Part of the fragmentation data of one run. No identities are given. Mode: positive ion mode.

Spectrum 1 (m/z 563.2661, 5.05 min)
* 459.2184 <54>
* 473.3211 <42>
* 489.2264 <42>
* 503.0689 <249>
* 504.3929 <93>
* 505.2712 <96>
* 507.0851 <1000>
* 519.2234 <43>
* 521.2996 <43>
* 527.2094 <55>
* 528.3421 <58>
* 544.2037 <52>
* 545.1454 <301>
* 546.1661 <91>

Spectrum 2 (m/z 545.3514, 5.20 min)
* 321.7683 <97>
* 344.7086 <43>
* 365.8419 <40>
* 478.5671 <138>
* 485.0950 <51>
* 489.1530 <58>
* 498.3928 <68>
* 507.4253 <51>
* 510.2984 <49>
* 527.2879 <129>
* 528.0897 <140>
* 536.4547 <1000>

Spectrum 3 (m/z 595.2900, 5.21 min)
* 409.1085 <43>
* 425.1132 <162>
* 481.1764 <1000>
* 539.2291 <290>

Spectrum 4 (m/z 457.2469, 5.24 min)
* 156.1565 <1000>
* 157.1399 <207>
* 213.0512 <883>
* 253.2128 <163>
* 267.1703 <120>
* 283.0746 <121>
* 325.2353 <367>
* 327.2265 <113>
* 329.0201 <128>
* 369.1926 <264>
* 383.2191 <133>
* 397.1028 <717>
* 398.3112 <251>
* 399.2318 <239>
* 401.1476 <548>
* 413.4482 <225>
* 415.2060 <129>
* 420.9314 <117>
* 425.2800 <171>
* 438.4874 <168>
* 439.3712 <988>
* 440.3289 <455>

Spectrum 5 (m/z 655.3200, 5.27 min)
* 313.1212 <76>
* 369.1842 <212>
* 543.1929 <502>
* 599.2559 <1000>
* 655.3186 <656>

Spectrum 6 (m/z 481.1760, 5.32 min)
* 165.0316 <56>
* 181.0266 <142>
* 189.0317 <66>
* 195.0424 <333>
* 245.0946 <179>
* 313.1209 <78>
* 369.0509 <121>
* 369.1835 <75>
* 425.1139 <1000>
* 481.1755 <287>

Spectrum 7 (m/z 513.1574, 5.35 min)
* 189.0318 <42>
* 213.0087 <1000>
* 245.0947 <62>
* 401.0330 <139>
* 457.0960 <736>
* 513.1590 <104>

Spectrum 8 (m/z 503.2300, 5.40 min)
* 217.0771 <123>
* 353.1727 <95>
* 447.1707 <1000>
* 503.2233 <555>

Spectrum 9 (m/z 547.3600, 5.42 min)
* 229.0587 <46>
* 325.1456 <53>
* 329.1253 <48>
* 343.3004 <46>
* 357.2025 <50>
* 361.4118 <55>
* 417.1761 <66>
* 421.4072 <65>
* 459.3924 <84>
* 461.1761 <45>
* 473.3072 <46>
* 486.4652 <97>
* 487.1855 <549>
* 488.3942 <203>
* 489.3092 <195>
* 503.2436 <55>
* 512.3383 <62>
* 528.6652 <59>
* 529.4012 <811>
* 530.3420 <1000>
* 538.3919 <84>
* 541.2729 <62>

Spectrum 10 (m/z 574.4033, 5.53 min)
* 432.2021 <89>
* 458.7894 <90>
* 471.3032 <119>
* 481.5320 <77>
* 487.2747 <77>
* 497.3558 <179>
* 500.3308 <80>
* 514.1743 <164>
* 515.1987 <172>
* 516.2649 <79>
* 517.3657 <184>
* 521.2858 <96>
* 529.3887 <86>
* 530.3516 <140>
* 531.3864 <98>
* 538.5621 <143>
* 539.2628 <549>
* 544.7953 <110>
* 556.3262 <773>
* 557.3128 <1000>
* 565.3149 <292>
* 565.9974 <132>

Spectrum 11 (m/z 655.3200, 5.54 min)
* 313.1210 <100>
* 369.1839 <249>
* 487.1292 <44>
* 543.1926 <569>
* 599.2555 <1000>
* 655.3181 <544>

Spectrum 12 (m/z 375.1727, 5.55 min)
* 263.0479 <611>
* 319.1106 <1000>
* 375.1740 <473>

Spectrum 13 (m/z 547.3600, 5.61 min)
* 251.2190 <53>
* 417.2924 <58>
* 429.1705 <41>
* 445.2402 <41>
* 446.6938 <96>
* 458.2088 <71>
* 459.2894 <67>
* 465.4294 <42>
* 473.4641 <49>
* 487.2820 <653>
* 488.2077 <218>
* 489.1930 <113>
* 491.1310 <52>
* 501.4367 <71>
* 503.2216 <77>
* 511.3617 <105>
* 512.5906 <70>
* 528.6278 <90>
* 529.4045 <1000>
* 530.3741 <708>
* 538.2258 <284>
* 538.8823 <45>

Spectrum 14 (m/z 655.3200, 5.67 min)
* 313.1208 <74>
* 369.1839 <220>
* 543.1924 <490>
* 599.2554 <1000>
* 655.3182 <651>

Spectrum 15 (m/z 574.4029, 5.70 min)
* 416.2782 <47>
* 485.4434 <43>
* 487.2806 <77>
* 503.0826 <45>
* 514.1189 <60>
* 516.3428 <73>
* 520.3513 <94>
* 524.8774 <180>
* 538.5799 <48>
* 539.4029 <102>
* 555.5861 <95>
* 556.4210 <1000>
* 557.4700 <732>
* 565.3306 <119>

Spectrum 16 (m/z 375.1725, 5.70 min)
* 263.0477 <476>
* 319.1104 <1000>
* 375.1736 <608>

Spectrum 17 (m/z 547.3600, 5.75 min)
* 459.2663 <44>
* 475.3197 <123>
* 487.3079 <315>
* 488.4024 <120>
* 489.3601 <41>
* 511.3129 <44>
* 528.5214 <43>
* 529.3972 <504>
* 530.4129 <478>
* 538.1385 <1000>
* 538.9502 <265>

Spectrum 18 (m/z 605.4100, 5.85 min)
* 546.3778 <195>
* 547.3819 <1000>

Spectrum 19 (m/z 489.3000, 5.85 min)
* 320.1139 <137>
* 321.1152 <102>
* 375.1716 <101>
* 376.1766 <729>
* 377.1796 <1000>
* 433.2434 <194>

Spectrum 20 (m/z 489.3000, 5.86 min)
* 376.1961 <78>
* 377.2045 <101>
* 431.2553 <80>
* 432.3365 <562>
* 433.2642 <1000>

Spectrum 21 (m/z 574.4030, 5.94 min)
* 137.0545 <152>
* 169.1933 <186>
* 329.3083 <180>
* 338.9710 <123>
* 341.2712 <205>
* 353.2604 <159>
* 451.3451 <280>
* 481.1365 <1000>
* 481.8651 <152>
* 487.4287 <482>
* 488.3838 <285>
* 497.2038 <160>
* 507.3515 <202>
* 515.2640 <257>
* 518.2046 <150>
* 519.0795 <243>
* 529.4005 <422>
* 538.5939 <169>
* 539.5199 <360>
* 552.7525 <152>
* 556.4915 <697>
* 557.3919 <639>

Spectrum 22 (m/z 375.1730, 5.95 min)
* 263.0479 <466>
* 319.1106 <1000>
* 375.1739 <596>

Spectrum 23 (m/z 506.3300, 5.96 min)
* 255.0755 <43>
* 320.1137 <75>
* 321.1173 <46>
* 375.1683 <151>
* 376.1765 <661>
* 377.1799 <1000>
* 432.2385 <207>
* 433.2423 <799>
* 489.3047 <262>

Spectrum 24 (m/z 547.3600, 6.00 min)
* 357.2263 <41>
* 415.2617 <60>
* 432.4392 <41>
* 475.3995 <93>
* 480.9993 <80>
* 485.4492 <54>
* 487.4032 <983>
* 488.3647 <241>
* 489.3106 <95>
* 502.9640 <116>
* 511.7061 <60>
* 512.4732 <54>
* 513.3409 <68>
* 528.5059 <53>
* 529.3290 <830>
* 530.3466 <1000>
* 538.2289 <326>
* 538.8470 <150>

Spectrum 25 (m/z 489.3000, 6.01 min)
* 376.1497 <70>
* 377.2175 <92>
* 431.2415 <55>
* 432.2773 <441>
* 433.2199 <1000>
* 471.2930 <117>
* 472.2903 <141>

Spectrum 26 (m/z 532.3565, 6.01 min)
* 431.2127 <200>
* 487.2958 <1000>
* 515.3974 <230>

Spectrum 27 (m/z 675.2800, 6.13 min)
* 333.0840 <69>
* 389.1474 <135>
* 507.0936 <116>
* 562.1625 <103>
* 563.1565 <790>
* 618.2249 <104>
* 619.2192 <1000>
* 675.2830 <337>

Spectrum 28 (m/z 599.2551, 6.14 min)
* 175.0161 <43>
* 181.0267 <77>
* 227.0478 <66>
* 283.1104 <130>
* 313.1212 <661>
* 369.1841 <210>
* 393.0875 <52>
* 487.1296 <202>
* 543.1929 <1000>
* 599.2554 <289>

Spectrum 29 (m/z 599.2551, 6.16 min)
* 532.1325 <165>
* 532.7539 <65>
* 543.1888 <1000>
* 544.2000 <85>
* 581.3918 <41>

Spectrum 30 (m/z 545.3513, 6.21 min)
* 184.1352 <336>
* 345.2406 <213>
* 355.2583 <125>
* 371.2709 <178>
* 385.2792 <163>
* 387.0630 <129>
* 415.2449 <207>
* 457.2395 <225>
* 469.2677 <133>
* 471.3403 <130>
* 485.2238 <773>
* 487.1248 <487>
* 487.9188 <179>
* 489.1819 <230>
* 491.9187 <303>
* 501.2540 <130>
* 510.1851 <104>
* 513.4002 <129>
* 526.6460 <262>
* 527.3806 <1000>
* 528.3914 <628>
* 540.7874 <227>

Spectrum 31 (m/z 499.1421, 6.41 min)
* 189.0317 <227>
* 198.9928 <195>
* 213.0088 <40>
* 245.0946 <313>
* 387.0170 <315>
* 443.0800 <1000>
* 499.1424 <93>

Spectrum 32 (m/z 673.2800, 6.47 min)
* 331.0873 <71>
* 387.1505 <156>
* 505.0963 <115>
* 561.1591 <790>
* 617.2214 <1000>
* 673.2845 <347>

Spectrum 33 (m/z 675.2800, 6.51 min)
* 333.0843 <58>
* 389.1474 <131>
* 507.0930 <111>
* 562.1622 <115>
* 563.1566 <806>
* 618.2253 <122>
* 619.2194 <1000>
* 675.2836 <352>

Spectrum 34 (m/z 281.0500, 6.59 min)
* 123.0901 <95>
* 137.1331 <49>
* 151.1113 <70>
* 168.1717 <92>
* 169.2017 <57>
* 181.1215 <70>
* 193.1168 <80>
* 203.1505 <61>
* 205.1933 <63>
* 206.1200 <107>
* 207.1135 <246>
* 217.2149 <44>
* 221.1188 <227>
* 223.1723 <138>
* 235.1365 <199>
* 237.1832 <44>
* 239.1507 <77>
* 245.1378 <195>
* 249.1766 <74>
* 262.1812 <105>
* 263.1852 <1000>
* 264.2006 <83>

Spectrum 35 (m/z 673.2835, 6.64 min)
* 198.9930 <66>
* 331.0874 <165>
* 387.1506 <207>
* 505.0962 <229>
* 561.1592 <1000>
* 617.2216 <700>
* 673.2850 <141>

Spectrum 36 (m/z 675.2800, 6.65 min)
* 200.9899 <59>
* 333.0845 <144>
* 389.1476 <170>
* 507.0936 <215>
* 561.1594 <44>
* 562.1624 <166>
* 563.1569 <1000>
* 618.2250 <100>
* 619.2198 <699>
* 675.2838 <132>

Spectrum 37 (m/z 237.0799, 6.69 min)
* 104.0734 <330>
* 109.1479 <68>
* 138.1118 <84>
* 167.0921 <80>
* 177.1783 <102>
* 179.1394 <177>
* 191.2195 <113>
* 193.1120 <65>
* 195.0800 <121>
* 201.2429 <66>
* 209.1572 <73>
* 218.0709 <44>
* 219.1290 <1000>
* 220.1743 <58>

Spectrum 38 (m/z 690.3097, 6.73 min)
* 427.0259 <55>
* 503.3313 <95>
* 504.3377 <330>
* 505.2505 <163>
* 600.4502 <48>
* 605.1957 <86>
* 606.1381 <60>
* 616.5579 <48>
* 629.1771 <174>
* 630.4006 <227>
* 631.3458 <100>
* 632.3668 <148>
* 637.5458 <44>
* 645.7962 <55>
* 646.9140 <59>
* 647.6772 <69>
* 654.3285 <66>
* 655.3454 <59>
* 671.8851 <94>
* 672.4875 <618>
* 673.4374 <1000>
* 681.1351 <75>

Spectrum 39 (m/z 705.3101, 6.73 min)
* 175.0159 <41>
* 189.0318 <87>
* 227.0476 <79>
* 231.0789 <40>
* 241.0634 <60>
* 245.0946 <262>
* 293.0350 <142>
* 349.0977 <1000>
* 363.1135 <52>
* 405.1605 <117>
* 419.1763 <594>
* 649.2470 <43>
* 705.3088 <47>

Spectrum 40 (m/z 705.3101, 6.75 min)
* 349.0956 <561>
* 405.1595 <330>
* 419.1911 <680>
* 649.3080 <1000>
* 687.4133 <61>

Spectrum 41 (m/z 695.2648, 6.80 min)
* 427.1429 <53>
* 489.0987 <34>
* 639.2034 <122>
* 640.2068 <13>
* 695.2663 <1000>

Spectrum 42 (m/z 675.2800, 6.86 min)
* 200.9898 <54>
* 333.0846 <156>
* 389.1475 <181>
* 507.0938 <217>
* 561.1592 <45>
* 562.1626 <167>
* 563.1569 <1000>
* 618.2255 <102>
* 619.2197 <711>
* 675.2841 <138>

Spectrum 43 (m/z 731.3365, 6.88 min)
* 670.7774 <43>
* 673.2447 <1000>
* 675.2751 <84>
* 687.2949 <48>
* 713.5253 <337>
* 714.6225 <167>
* 722.5067 <55>

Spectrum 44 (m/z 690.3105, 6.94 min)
* 302.2811 <47>
* 353.2047 <46>
* 503.3538 <42>
* 504.3365 <44>
* 505.3214 <60>
* 506.2586 <59>
* 605.1060 <83>
* 608.8008 <45>
* 629.3637 <42>
* 630.2724 <142>
* 631.2639 <431>
* 632.1914 <111>
* 633.2546 <59>
* 646.0794 <91>
* 647.4167 <178>
* 654.3192 <40>
* 655.3642 <92>
* 658.6960 <41>
* 671.4686 <126>
* 672.4887 <922>
* 673.4924 <1000>
* 681.5997 <107>

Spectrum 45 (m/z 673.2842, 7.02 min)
* 198.9930 <61>
* 331.0870 <169>
* 387.1509 <189>
* 505.0957 <227>
* 561.1586 <1000>
* 617.2208 <650>

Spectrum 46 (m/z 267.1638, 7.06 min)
* 109.0760 <75>
* 121.0942 <53>
* 123.1154 <313>
* 137.1477 <55>
* 163.0940 <54>
* 167.1960 <45>
* 169.0943 <534>
* 176.1386 <68>
* 179.1254 <66>
* 191.1875 <57>
* 193.1359 <94>
* 203.1011 <113>
* 205.1025 <51>
* 207.1063 <272>
* 209.1631 <253>
* 211.0156 <119>
* 221.2404 <155>
* 225.1993 <52>
* 231.1624 <134>
* 235.1554 <59>
* 249.1198 <1000>
* 250.2067 <70>

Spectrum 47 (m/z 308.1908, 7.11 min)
* 102.1175 <47>
* 129.0860 <201>
* 171.1357 <295>
* 176.0990 <451>
* 218.1525 <310>
* 267.1516 <1000>
* 272.3046 <68>
* 285.1871 <159>
* 290.2208 <204>
* 291.1804 <59>

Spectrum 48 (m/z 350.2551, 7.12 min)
* 115.0940 <143>
* 133.1047 <76>
* 143.0891 <150>
* 171.1204 <1000>
* 218.1577 <78>
* 350.2550 <83>

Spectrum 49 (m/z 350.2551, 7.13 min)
* 143.0679 <68>
* 171.0839 <1000>
* 218.1188 <952>
* 332.2258 <68>
* 350.2578 <329>

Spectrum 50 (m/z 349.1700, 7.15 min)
* 123.1064 <87>
* 133.1735 <67>
* 149.0666 <46>
* 163.1950 <57>
* 165.1694 <46>
* 177.1697 <48>
* 179.1677 <70>
* 189.0778 <52>
* 195.1281 <116>
* 209.1812 <72>
* 243.2193 <65>
* 261.1655 <75>
* 287.2933 <50>
* 289.1758 <204>
* 291.1621 <117>
* 293.2966 <63>
* 303.3340 <90>
* 305.2662 <46>
* 307.1979 <91>
* 313.2564 <106>
* 331.2603 <1000>
* 332.1869 <143>

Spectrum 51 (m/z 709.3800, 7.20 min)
* 126.8475 <125>
* 184.0741 <1000>
* 185.0773 <166>
* 201.1369 <106>
* 347.0344 <121>
* 366.2655 <122>
* 421.2196 <123>
* 465.1381 <162>
* 481.1828 <131>
* 493.2260 <100>
* 589.4928 <105>
* 590.5456 <127>
* 597.1160 <376>
* 653.1812 <482>
* 665.6525 <331>
* 679.1681 <146>

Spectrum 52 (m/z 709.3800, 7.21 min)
* 481.2117 <222>
* 579.2511 <182>
* 623.8871 <173>
* 624.9034 <178>
* 633.3107 <196>
* 635.3514 <135>
* 646.4108 <226>
* 648.3583 <207>
* 649.2579 <736>
* 650.3405 <128>
* 651.3149 <568>
* 652.4039 <183>
* 653.2269 <700>
* 663.0542 <130>
* 664.1925 <137>
* 665.4438 <317>
* 666.3709 <141>
* 673.1879 <231>
* 690.5405 <243>
* 691.4258 <1000>
* 692.4752 <650>
* 700.5955 <161>

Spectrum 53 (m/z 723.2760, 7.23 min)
* 189.0319 <60>
* 245.0949 <158>
* 248.9858 <45>
* 311.0016 <314>
* 367.0641 <1000>
* 381.0797 <103>
* 423.1269 <59>
* 437.1426 <641>
* 611.1515 <58>
* 667.2147 <99>
* 723.2770 <53>

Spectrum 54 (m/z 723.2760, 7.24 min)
* 367.0494 <219>
* 423.0613 <82>
* 437.1188 <200>
* 611.1482 <44>
* 667.2314 <1000>
* 705.4376 <51>

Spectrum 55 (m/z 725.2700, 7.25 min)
* 189.0317 <45>
* 245.0947 <184>
* 312.9980 <175>
* 367.0640 <159>
* 368.0672 <151>
* 369.0610 <1000>
* 383.0769 <90>
* 425.1243 <95>
* 437.1424 <79>
* 438.1461 <112>
* 439.1396 <608>
* 613.1498 <87>
* 668.2162 <44>
* 669.2122 <230>
* 725.2755 <172>

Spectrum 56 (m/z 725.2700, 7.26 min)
* 369.0580 <214>
* 425.1249 <93>
* 439.1347 <190>
* 668.3063 <238>
* 669.2198 <1000>

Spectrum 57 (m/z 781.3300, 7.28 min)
* 694.4738 <57>
* 696.3193 <96>
* 699.5217 <60>
* 707.5736 <58>
* 718.4824 <50>
* 721.3773 <208>
* 723.3529 <1000>
* 738.5239 <108>
* 763.4008 <172>
* 764.6647 <116>
* 772.9059 <63>

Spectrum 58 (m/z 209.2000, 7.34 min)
* 100.1343 <108>
* 135.1423 <71>
* 139.1030 <299>
* 149.1183 <334>
* 151.1930 <70>
* 153.0803 <127>
* 163.2035 <85>
* 167.2102 <413>
* 173.2180 <42>
* 181.1924 <51>
* 191.1172 <1000>
* 192.2247 <124>

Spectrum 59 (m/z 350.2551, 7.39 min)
* 143.0744 <56>
* 144.1436 <54>
* 171.0839 <1000>
* 218.1366 <930>
* 332.2686 <60>
* 333.2689 <55>

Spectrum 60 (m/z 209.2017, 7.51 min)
* 100.0930 <97>
* 135.1510 <65>
* 139.1324 <253>
* 149.0251 <341>
* 151.1347 <80>
* 152.1862 <121>
* 163.2051 <91>
* 167.0882 <339>
* 182.1799 <509>
* 191.0722 <1000>
* 192.0864 <150>

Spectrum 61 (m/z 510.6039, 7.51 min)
* 133.0845 <48>
* 134.0909 <44>
* 162.1112 <90>
* 163.1174 <493>
* 164.1237 <310>
* 191.0904 <412>
* 192.0964 <1000>
* 193.1025 <365>
* 210.1294 <748>

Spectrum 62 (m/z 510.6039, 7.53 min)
* 163.0965 <133>
* 191.0608 <161>
* 192.0592 <348>
* 193.0739 <121>
* 209.1367 <48>
* 210.0752 <1000>
* 211.0544 <58>
* 463.5564 <216>
* 464.5580 <312>
* 492.5591 <627>
* 493.4175 <60>

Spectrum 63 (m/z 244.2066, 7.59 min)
* 123.1654 <93>
* 154.1134 <54>
* 167.1654 <238>
* 184.0122 <145>
* 186.1282 <49>
* 226.1393 <1000>
* 227.1848 <577>

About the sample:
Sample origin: Homo sapiens
MS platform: LTQ Velos ETD
Clinical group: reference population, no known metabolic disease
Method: LC-MS/MS lipidomics, positive mode
Material: cerebrospinal fluid
Data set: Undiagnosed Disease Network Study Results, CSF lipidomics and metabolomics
